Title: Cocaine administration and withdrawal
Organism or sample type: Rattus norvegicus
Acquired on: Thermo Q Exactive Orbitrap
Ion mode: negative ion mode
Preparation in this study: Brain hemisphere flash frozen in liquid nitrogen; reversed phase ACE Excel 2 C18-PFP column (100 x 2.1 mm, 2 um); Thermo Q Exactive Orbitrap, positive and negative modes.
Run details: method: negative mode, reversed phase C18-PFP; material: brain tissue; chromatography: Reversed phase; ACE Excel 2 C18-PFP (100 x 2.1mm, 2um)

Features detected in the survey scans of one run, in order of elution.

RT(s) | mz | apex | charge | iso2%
133 | 356.1 | 1.7e5 | 1 | -
135 | 414.2 | 4.8e4 | 1 | -
136 | 249.1 | 2.4e5 | 1 | 2
136 | 498.9 | 7.2e4 | 1 | -
136 | 176.0 | 9.4e4 | 1 | -
137 | 423.2 | 5.5e4 | 1 | 19
137 | 194.1 | 6.3e5 | 1 | 1
137 | 389.0 | 3.9e4 | 1 | -
141 | 373.1 | 4.2e4 | 1 | 7
142 | 122.0 | 4.3e4 | 1 | -
143 | 389.1 | 9.8e4 | 1 | 10
144 | 269.1 | 5.9e4 | 1 | 9
145 | 260.1 | 4.2e4 | - | -
146 | 231.1 | 9.5e4 | 1 | -
150 | 380.1 | 1.0e5 | 1 | 4
152 | 221.0 | 5.3e4 | 1 | -
154 | 309.0 | 7.5e4 | 1 | 8
156 | 414.2 | 1.3e5 | 1 | 7
157 | 422.1 | 4.0e4 | 1 | -
158 | 389.1 | 7.6e5 | 1 | 8
158 | 194.1 | 6.0e4 | 1 | -
159 | 225.2 | 5.3e4 | - | -
163 | 446.2 | 1.9e5 | 1 | 9
163 | 414.1 | 1.5e6 | 1 | 5
163 | 828.8 | 3.2e5 | 1 | 12
163 | 828.1 | 7.1e4 | - | -
163 | 355.1 | 5.9e4 | 1 | -
163 | 815.0 | 5.2e4 | 1 | -
164 | 187.0 | 1.2e5 | 1 | 6
164 | 851.1 | 4.9e4 | 1 | 30
164 | 601.8 | 4.4e4 | 1 | 8
166 | 400.2 | 1.3e5 | 1 | 5
170 | 739.0 | 5.5e4 | 1 | 5
172 | 337.1 | 4.9e4 | - | -
172 | 350.1 | 4.1e4 | 1 | 12
173 | 198.0 | 5.0e6 | 1 | -
173 | 200.0 | 1.6e6 | 1 | 1
173 | 396.8 | 9.0e5 | 1 | -
173 | 398.9 | 5.2e5 | 1 | 18
173 | 419.1 | 1.3e5 | 1 | -
173 | 820.9 | 9.5e4 | 1 | -
173 | 819.0 | 7.7e4 | 1 | -
173 | 620.1 | 5.4e4 | 1 | -
173 | 181.0 | 5.1e4 | 1 | -
173 | 823.0 | 4.7e4 | 1 | 26
173 | 471.2 | 1.6e5 | 1 | 14
173 | 421.2 | 5.9e4 | 1 | -
173 | 618.1 | 4.0e4 | 1 | -
174 | 444.0 | 4.0e4 | 1 | -
175 | 736.0 | 5.0e4 | 1 | -
175 | 898.0 | 8.6e4 | 1 | -
175 | 537.1 | 7.6e4 | 1 | 14
175 | 360.1 | 6.0e5 | 1 | -
175 | 245.1 | 3.0e5 | 1 | 3
175 | 362.1 | 2.2e5 | 1 | 3
175 | 722.9 | 2.2e5 | 1 | 27
175 | 605.9 | 1.4e5 | 1 | -
175 | 720.4 | 6.1e4 | - | -
175 | 608.0 | 4.7e4 | 1 | 13
175 | 491.1 | 4.5e4 | 1 | 8
175 | 371.1 | 3.9e4 | 1 | -
176 | 720.9 | 3.5e5 | 1 | -
176 | 745.1 | 4.6e4 | 1 | -
176 | 743.1 | 5.0e4 | 1 | -
179 | 735.9 | 8.2e4 | 1 | 29
180 | 255.1 | 7.3e5 | 1 | 2
180 | 750.9 | 2.6e5 | 1 | 20
180 | 375.1 | 5.4e4 | 1 | -
181 | 528.2 | 1.0e5 | 1 | 7
181 | 726.0 | 7.1e4 | 1 | 19
181 | 350.1 | 1.3e5 | 1 | 8
181 | 471.2 | 5.3e4 | 1 | -
184 | 265.1 | 8.6e5 | 1 | 6
184 | 530.9 | 1.9e5 | 1 | 16
185 | 293.1 | 1.6e5 | 1 | 6
187 | 242.0 | 9.4e5 | 1 | -
187 | 244.0 | 8.6e5 | 1 | 1
187 | 486.8 | 2.1e5 | 1 | -
187 | 226.1 | 1.2e5 | 1 | -
187 | 484.7 | 1.2e5 | - | -
187 | 488.8 | 1.1e5 | 1 | -
187 | 486.1 | 9.6e4 | - | -
187 | 509.0 | 8.4e4 | 1 | -
187 | 228.1 | 4.7e4 | - | -
187 | 507.0 | 4.0e4 | 1 | -
188 | 528.3 | 2.2e5 | 1 | 6
196 | 337.1 | 2.4e5 | 1 | 4
196 | 675.1 | 7.7e4 | 1 | 11
203 | 431.2 | 4.0e4 | 1 | 10
207 | 895.1 | 4.6e5 | 1 | 2
208 | 596.5 | 6.6e4 | - | -
208 | 936.5 | 4.4e4 | 1 | -
209 | 329.3 | 6.1e4 | 1 | -
211 | 723.3 | 1.5e5 | 1 | -
211 | 964.5 | 5.8e4 | 1 | -
211 | 578.4 | 5.6e4 | - | -
213 | 774.0 | 9.6e4 | 1 | 1
216 | 451.4 | 1.3e5 | 1 | 5
216 | 798.8 | 4.1e4 | 1 | -
216 | 513.1 | 7.0e4 | 1 | 7
220 | 410.3 | 4.0e4 | 1 | 9
220 | 915.8 | 4.5e4 | 1 | 10
222 | 933.7 | 4.7e4 | 1 | 23
223 | 726.8 | 4.6e4 | - | -
225 | 257.2 | 4.3e4 | 1 | 7
225 | 997.8 | 6.7e4 | 1 | -
228 | 969.2 | 7.0e4 | - | -
228 | 973.8 | 4.2e4 | 1 | -
228 | 969.8 | 6.7e4 | - | -
228 | 869.5 | 5.0e4 | 1 | -
229 | 614.9 | 4.5e4 | 1 | -
230 | 457.2 | 1.2e5 | 1 | 13
231 | 987.8 | 1.0e5 | 1 | 7
235 | 796.4 | 6.0e4 | 1 | -
235 | 596.9 | 1.3e5 | 1 | -
235 | 269.1 | 4.9e4 | 1 | -
235 | 795.9 | 4.9e4 | - | -
236 | 647.7 | 4.5e4 | 1 | -
237 | 680.2 | 5.8e4 | 1 | -
238 | 980.8 | 1.1e5 | 1 | 7
244 | 158.2 | 2.4e6 | 1 | 1
244 | 157.3 | 4.4e5 | - | -
244 | 355.1 | 1.4e5 | 1 | 4
244 | 156.3 | 7.5e4 | - | -
247 | 487.3 | 1.0e6 | 1 | 4
247 | 243.3 | 3.1e5 | 1 | -
247 | 975.4 | 1.3e5 | 1 | -
247 | 509.3 | 1.2e5 | 1 | 5
247 | 997.4 | 6.6e4 | 1 | 16
247 | 444.3 | 6.1e4 | 1 | -
248 | 283.2 | 1.7e5 | 1 | 3
248 | 594.3 | 4.8e4 | 1 | 10
250 | 444.3 | 1.2e5 | 1 | -
251 | 393.3 | 1.5e5 | 1 | 9
252 | 471.4 | 4.1e4 | 1 | 12
253 | 446.3 | 6.9e4 | 1 | 8
255 | 395.3 | 8.6e4 | 1 | 9
264 | 285.3 | 5.0e5 | 1 | 3
264 | 142.2 | 4.8e4 | - | -
265 | 395.3 | 4.4e4 | 1 | -
267 | 444.3 | 7.7e4 | 1 | -
267 | 471.2 | 6.1e4 | 1 | -
268 | 309.2 | 7.2e4 | 1 | -
271 | 471.3 | 1.0e5 | 1 | 6
272 | 333.2 | 1.6e5 | 1 | 4
273 | 341.1 | 4.3e4 | 1 | -
276 | 157.1 | 6.5e4 | 1 | -
277 | 335.2 | 9.6e4 | 1 | 13
279 | 293.1 | 5.3e5 | 1 | 2
279 | 377.0 | 4.3e4 | 1 | -
280 | 311.3 | 8.9e5 | 1 | 3
280 | 155.1 | 8.1e4 | 1 | -
280 | 333.2 | 7.0e4 | 1 | -
281 | 243.1 | 3.4e5 | 1 | 2
281 | 305.1 | 4.2e4 | 1 | -
283 | 335.2 | 5.0e4 | 1 | -
283 | 364.2 | 4.3e4 | 1 | -
283 | 357.2 | 5.4e4 | 1 | -
284 | 422.3 | 6.7e4 | 1 | -
288 | 379.9 | 1.1e5 | 1 | -
288 | 382.0 | 6.7e4 | 1 | 23
289 | 374.3 | 4.2e4 | 1 | -
289 | 422.3 | 1.3e5 | 1 | 10
290 | 406.3 | 6.6e4 | 1 | 7
291 | 999.9 | 5.0e4 | - | -
292 | 313.3 | 4.0e5 | 1 | 3
292 | 541.3 | 2.1e5 | 1 | 10
292 | 277.2 | 5.2e4 | 1 | -
293 | 361.3 | 8.6e4 | 1 | 5
293 | 394.2 | 7.9e4 | 1 | 6
293 | 397.3 | 5.1e4 | 1 | -
294 | 190.2 | 5.7e6 | 1 | 1
294 | 189.5 | 1.6e6 | - | -
294 | 241.2 | 3.1e5 | 1 | -
294 | 188.4 | 1.6e5 | - | -
296 | 297.2 | 7.4e4 | 1 | 11
296 | 171.1 | 5.3e4 | 1 | -
296 | 376.3 | 5.0e4 | 1 | -
297 | 422.2 | 1.3e5 | 1 | 11
299 | 514.3 | 2.0e5 | 1 | 10
299 | 412.9 | 5.0e4 | - | -
299 | 422.3 | 4.1e4 | - | -
300 | 444.9 | 6.6e4 | 1 | -
300 | 401.2 | 6.5e4 | 1 | 11
300 | 379.3 | 4.5e6 | 1 | 7
300 | 781.4 | 2.6e5 | 1 | 18
300 | 243.2 | 1.9e5 | 1 | -
300 | 241.2 | 1.9e5 | 1 | -
300 | 760.0 | 1.7e5 | 1 | 14
301 | 809.4 | 7.6e4 | 1 | 17
301 | 490.9 | 6.3e4 | 1 | 8
301 | 407.3 | 8.0e5 | 1 | 5
301 | 838.6 | 3.9e4 | 1 | -
301 | 223.2 | 1.1e5 | 1 | -
301 | 447.3 | 4.0e4 | 1 | -
302 | 279.2 | 5.9e4 | 1 | -
302 | 316.1 | 5.2e4 | - | -
303 | 243.2 | 8.1e5 | 1 | 2
304 | 269.2 | 2.2e5 | 1 | -
304 | 293.2 | 4.4e4 | - | -
